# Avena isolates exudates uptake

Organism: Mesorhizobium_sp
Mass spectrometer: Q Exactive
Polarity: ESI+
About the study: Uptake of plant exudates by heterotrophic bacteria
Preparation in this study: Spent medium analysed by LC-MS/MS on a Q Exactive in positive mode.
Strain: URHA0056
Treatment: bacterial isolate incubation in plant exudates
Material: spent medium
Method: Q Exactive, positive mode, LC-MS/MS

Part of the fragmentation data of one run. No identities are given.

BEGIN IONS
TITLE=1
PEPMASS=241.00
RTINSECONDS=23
64.944 2
73.972 2
101.974 2
105.123 2
116.005 2
128.853 2
163.004 2
201.876 2
213.993 23
223.978 14
232.003 17
241.004 100
END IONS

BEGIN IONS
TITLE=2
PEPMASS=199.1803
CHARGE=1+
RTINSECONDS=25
69.071 17
72.045 4
74.097 100
96.017 3
100.076 26
111.118 22
192.873 3
199.181 41
END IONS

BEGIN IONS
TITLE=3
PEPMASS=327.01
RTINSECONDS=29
51.535 5
56.126 4
64.113 5
98.985 100
174.993 31
251.001 11
END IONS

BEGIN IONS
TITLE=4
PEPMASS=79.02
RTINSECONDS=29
50.693 1
53.210 2
61.012 23
62.020 4
63.999 79
68.364 2
79.022 100
END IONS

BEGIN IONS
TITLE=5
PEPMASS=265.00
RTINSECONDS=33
196.966 2
214.977 2
223.977 40
237.994 1
241.988 100
251.984 2
256.003 25
265.004 88
END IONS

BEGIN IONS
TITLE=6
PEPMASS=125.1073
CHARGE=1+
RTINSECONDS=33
51.647 4
53.207 4
56.187 4
65.676 4
95.340 5
111.021 30
125.108 100
END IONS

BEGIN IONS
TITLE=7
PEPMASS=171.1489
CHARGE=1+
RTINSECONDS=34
72.045 41
83.087 8
89.072 81
171.150 100
END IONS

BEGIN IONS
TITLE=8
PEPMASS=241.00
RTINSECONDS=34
177.916 2
188.875 3
201.800 2
213.993 28
223.977 12
232.004 22
241.004 100
END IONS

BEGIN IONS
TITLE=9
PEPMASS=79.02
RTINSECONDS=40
50.183 1
59.267 1
61.012 20
62.019 8
62.022 1
62.991 1
63.999 65
67.897 1
79.022 100
END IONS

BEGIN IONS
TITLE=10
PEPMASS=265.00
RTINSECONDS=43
196.966 1
223.977 35
223.998 2
239.896 1
241.988 100
256.003 29
265.004 89
END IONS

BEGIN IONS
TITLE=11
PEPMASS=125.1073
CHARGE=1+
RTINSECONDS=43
53.959 3
111.021 33
125.108 100
END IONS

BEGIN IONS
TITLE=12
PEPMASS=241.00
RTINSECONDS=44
65.904 2
71.086 2
180.050 2
181.884 3
213.993 23
221.786 3
223.977 10
232.004 17
241.004 100
END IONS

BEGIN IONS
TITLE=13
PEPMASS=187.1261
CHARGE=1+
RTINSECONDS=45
83.086 16
88.022 100
161.071 4
187.127 55
END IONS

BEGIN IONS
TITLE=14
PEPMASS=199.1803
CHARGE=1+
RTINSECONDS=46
69.071 20
72.045 3
74.097 100
94.912 3
100.076 26
111.118 19
199.181 44
END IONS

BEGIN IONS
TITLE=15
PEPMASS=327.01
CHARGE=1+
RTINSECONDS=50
56.961 5
98.985 100
121.016 5
174.992 36
END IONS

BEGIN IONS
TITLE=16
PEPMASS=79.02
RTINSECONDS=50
51.584 1
51.622 1
55.040 1
61.012 24
62.020 6
62.991 2
63.999 66
65.320 1
79.022 100
END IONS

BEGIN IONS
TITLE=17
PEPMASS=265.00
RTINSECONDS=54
174.996 1
196.967 2
214.977 1
223.977 30
237.993 1
241.988 100
256.003 28
265.004 83
END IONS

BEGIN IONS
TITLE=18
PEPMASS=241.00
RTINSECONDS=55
151.948 2
213.992 23
214.975 2
223.977 11
232.003 14
241.004 100
END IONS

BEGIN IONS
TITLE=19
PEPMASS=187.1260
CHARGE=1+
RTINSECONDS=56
53.204 3
83.086 15
88.022 100
91.485 4
184.430 4
187.127 74
END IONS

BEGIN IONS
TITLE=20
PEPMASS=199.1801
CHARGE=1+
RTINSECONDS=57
69.071 18
72.045 3
74.097 100
82.032 3
100.076 35
111.117 24
112.121 3
128.107 3
199.181 39
END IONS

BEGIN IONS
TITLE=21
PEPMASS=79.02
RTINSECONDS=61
54.258 2
57.266 1
61.012 25
62.019 4
63.044 2
63.999 81
79.022 100
END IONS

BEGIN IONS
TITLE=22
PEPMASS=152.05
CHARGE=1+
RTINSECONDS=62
58.066 22
59.074 30
152.047 100
END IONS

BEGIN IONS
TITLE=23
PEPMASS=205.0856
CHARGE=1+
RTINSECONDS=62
57.071 19
64.084 3
116.053 18
149.024 100
END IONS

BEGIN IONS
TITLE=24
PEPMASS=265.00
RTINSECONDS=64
85.012 1
196.966 1
214.977 1
223.977 35
237.992 2
241.988 100
256.003 28
265.004 91
END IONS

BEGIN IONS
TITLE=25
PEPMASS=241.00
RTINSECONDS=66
89.054 2
139.915 2
213.030 2
213.993 26
223.979 9
232.004 19
241.004 100
END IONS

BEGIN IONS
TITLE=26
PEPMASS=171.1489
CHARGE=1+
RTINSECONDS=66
72.045 44
83.086 5
89.072 80
144.936 2
171.150 100
END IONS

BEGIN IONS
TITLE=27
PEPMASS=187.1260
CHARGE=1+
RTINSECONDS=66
83.086 14
88.022 100
89.026 4
95.898 3
187.127 46
END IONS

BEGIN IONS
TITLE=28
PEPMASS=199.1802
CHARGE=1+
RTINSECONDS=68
69.071 14
74.097 100
100.076 33
111.117 24
199.181 42
END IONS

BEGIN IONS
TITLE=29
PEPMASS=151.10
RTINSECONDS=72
58.066 100
59.074 83
73.918 42
89.061 97
95.087 54
116.086 52
119.878 47
END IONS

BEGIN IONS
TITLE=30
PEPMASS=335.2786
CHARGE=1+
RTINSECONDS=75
57.071 32
71.086 48
83.086 7
85.102 50
89.060 100
90.064 2
99.117 4
107.071 7
133.086 47
141.164 3
151.097 6
177.113 10
195.123 46
335.280 11
END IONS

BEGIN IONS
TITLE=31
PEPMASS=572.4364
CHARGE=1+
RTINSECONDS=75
57.071 25
71.086 35
73.066 6
83.086 9
85.102 42
87.045 7
89.060 100
99.118 4
117.091 9
133.086 61
141.164 6
177.112 16
221.139 3
572.437 8
END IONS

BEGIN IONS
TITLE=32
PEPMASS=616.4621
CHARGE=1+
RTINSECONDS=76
57.071 23
71.086 33
73.066 8
83.086 8
85.102 36
87.045 8
89.060 100
99.118 5
117.091 9
133.086 62
141.164 6
177.113 16
229.217 3
616.465 7
END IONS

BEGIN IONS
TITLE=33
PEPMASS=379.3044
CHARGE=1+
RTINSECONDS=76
57.071 27
71.086 40
73.066 2
83.086 8
85.102 46
89.060 100
99.118 4
133.086 60
141.164 5
151.097 5
177.113 12
195.123 3
239.150 18
379.306 10
END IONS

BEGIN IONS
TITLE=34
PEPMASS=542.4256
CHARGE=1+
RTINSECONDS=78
57.071 32
71.086 31
73.066 6
85.102 42
87.045 7
89.060 100
97.102 8
99.118 8
117.091 8
133.086 66
177.112 18
199.170 24
525.402 5
542.431 10
END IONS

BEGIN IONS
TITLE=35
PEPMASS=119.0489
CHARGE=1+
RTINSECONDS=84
53.003 2
53.040 1
55.019 3
65.040 16
67.055 8
91.055 70
92.058 3
95.050 3
109.065 13
117.070 2
119.050 100
END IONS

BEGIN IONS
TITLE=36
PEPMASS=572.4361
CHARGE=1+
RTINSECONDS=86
57.071 23
71.086 36
73.066 6
83.086 9
85.102 41
87.045 7
89.060 100
99.118 5
117.091 7
133.086 61
141.164 6
177.113 17
229.217 3
572.438 10
END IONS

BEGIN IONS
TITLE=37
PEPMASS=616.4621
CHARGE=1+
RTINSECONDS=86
57.071 25
71.086 33
73.066 7
83.086 8
85.102 37
87.045 8
89.060 100
99.117 3
117.091 9
131.071 3
133.086 60
141.164 4
177.113 18
616.464 8
END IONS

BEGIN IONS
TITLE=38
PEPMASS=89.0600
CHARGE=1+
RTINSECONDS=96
70.066 56
71.069 6
72.045 23
79.908 4
89.060 100
END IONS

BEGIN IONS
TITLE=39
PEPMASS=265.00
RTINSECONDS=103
66.883 2
69.034 3
89.061 4
119.050 5
129.056 4
150.931 3
221.220 3
223.977 32
233.061 3
241.988 100
256.004 26
265.004 92
END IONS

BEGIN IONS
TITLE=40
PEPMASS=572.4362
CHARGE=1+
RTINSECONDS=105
57.071 23
71.086 37
73.066 3
83.086 10
85.102 45
87.045 3
89.060 100
117.091 5
133.086 65
141.164 3
177.113 23
283.276 3
555.405 4
572.433 11
END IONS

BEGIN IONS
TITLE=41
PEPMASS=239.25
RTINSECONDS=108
89.060 100
90.063 4
91.055 1
107.071 2
133.086 51
134.090 2
151.096 4
157.171 2
177.112 4
195.123 2
239.248 84
END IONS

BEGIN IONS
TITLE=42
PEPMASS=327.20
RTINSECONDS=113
87.045 2
89.060 100
90.064 2
98.985 7
107.071 2
133.086 76
134.089 2
174.992 2
177.112 17
178.116 2
221.139 2
239.149 2
283.175 2
327.202 11
END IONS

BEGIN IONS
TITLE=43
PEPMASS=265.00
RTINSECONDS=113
56.975 1
76.057 1
81.035 1
89.060 2
119.050 2
196.967 2
223.977 32
241.988 100
256.003 29
265.004 81
END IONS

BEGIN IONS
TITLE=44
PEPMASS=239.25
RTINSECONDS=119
87.045 1
89.060 100
90.064 3
107.071 2
133.086 46
134.090 2
151.097 4
177.113 4
195.123 2
221.154 2
239.249 35
END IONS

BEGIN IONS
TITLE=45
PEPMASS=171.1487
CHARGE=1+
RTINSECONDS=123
55.055 3
72.045 50
83.086 14
86.097 4
89.072 89
96.082 3
97.102 3
111.081 3
113.084 4
114.092 16
125.097 13
139.003 8
154.123 13
171.150 100
END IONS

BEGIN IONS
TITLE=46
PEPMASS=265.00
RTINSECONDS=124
60.934 1
79.098 1
81.071 1
94.068 1
119.050 2
195.164 1
196.967 2
223.977 35
237.995 1
241.988 100
256.004 26
END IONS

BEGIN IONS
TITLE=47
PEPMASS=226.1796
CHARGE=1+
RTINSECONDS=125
67.055 6
69.071 6
81.071 28
83.086 24
95.086 21
97.102 10
107.086 19
121.102 16
124.113 6
163.148 32
180.175 60
181.159 14
198.186 15
226.181 100
END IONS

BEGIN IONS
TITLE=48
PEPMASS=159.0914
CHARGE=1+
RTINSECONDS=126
72.045 1
80.909 1
91.055 1
100.113 1
117.071 2
118.065 8
131.086 6
132.081 2
159.092 100
END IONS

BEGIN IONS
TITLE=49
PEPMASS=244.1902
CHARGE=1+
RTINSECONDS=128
81.071 8
102.092 30
123.117 9
163.148 9
180.175 20
226.180 100
244.191 37
END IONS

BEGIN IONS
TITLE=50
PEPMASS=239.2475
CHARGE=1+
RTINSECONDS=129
81.071 2
89.060 65
91.055 2
93.081 1
113.090 2
133.086 30
151.097 2
157.170 3
177.113 1
239.248 100
END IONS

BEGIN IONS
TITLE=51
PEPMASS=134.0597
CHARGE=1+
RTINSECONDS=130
53.040 2
74.061 1
79.055 14
89.060 9
91.055 26
92.058 1
93.071 1
105.071 2
106.066 38
107.050 2
107.086 2
109.065 2
116.050 12
134.060 100
END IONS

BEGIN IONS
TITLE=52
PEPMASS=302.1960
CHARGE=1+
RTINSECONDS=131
56.051 30
67.055 2
74.061 28
81.071 9
98.061 15
102.056 100
102.092 10
120.066 28
123.117 18
141.128 2
183.138 32
226.181 4
284.187 20
285.190 2
END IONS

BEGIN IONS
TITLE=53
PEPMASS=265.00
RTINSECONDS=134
73.029 2
81.071 1
87.045 5
119.050 1
131.071 5
196.966 2
214.977 1
223.977 34
237.993 2
241.988 100
256.004 30
265.004 73
END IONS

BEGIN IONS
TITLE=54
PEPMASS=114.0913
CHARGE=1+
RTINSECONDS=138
55.055 1
67.055 1
68.050 3
69.034 1
69.071 7
70.066 1
71.050 1
74.061 2
79.055 5
81.085 1
86.061 12
96.082 4
97.065 1
114.092 100
END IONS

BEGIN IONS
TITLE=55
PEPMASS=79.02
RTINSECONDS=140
53.040 1
61.012 22
62.019 6
62.991 3
63.999 71
79.022 100
END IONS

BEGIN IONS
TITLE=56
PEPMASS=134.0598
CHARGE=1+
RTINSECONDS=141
54.931 1
59.050 2
79.055 19
89.060 3
91.055 11
98.097 3
105.071 5
106.066 66
107.086 3
116.050 2
134.060 100
END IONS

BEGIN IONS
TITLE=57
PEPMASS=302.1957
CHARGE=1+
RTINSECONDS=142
56.051 34
67.055 2
73.880 2
74.061 26
81.071 9
98.061 14
102.056 100
102.092 10
120.066 33
123.117 18
183.138 34
200.076 2
242.217 2
284.186 16
END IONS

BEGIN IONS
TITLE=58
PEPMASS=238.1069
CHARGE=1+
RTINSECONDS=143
60.045 10
72.045 19
88.040 4
89.060 20
105.987 2
121.065 20
133.086 4
136.076 3
192.102 3
215.226 2
219.139 2
220.098 2
221.154 3
238.108 100
END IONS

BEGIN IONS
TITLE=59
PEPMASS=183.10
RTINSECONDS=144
81.071 3
93.070 4
95.086 8
99.045 24
100.051 4
123.081 14
125.060 11
127.077 4
137.097 10
148.040 10
154.050 3
155.107 4
165.091 18
166.050 100
END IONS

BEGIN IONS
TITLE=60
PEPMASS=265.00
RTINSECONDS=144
196.966 1
223.955 1
223.977 34
241.988 100
256.004 24
265.004 78
END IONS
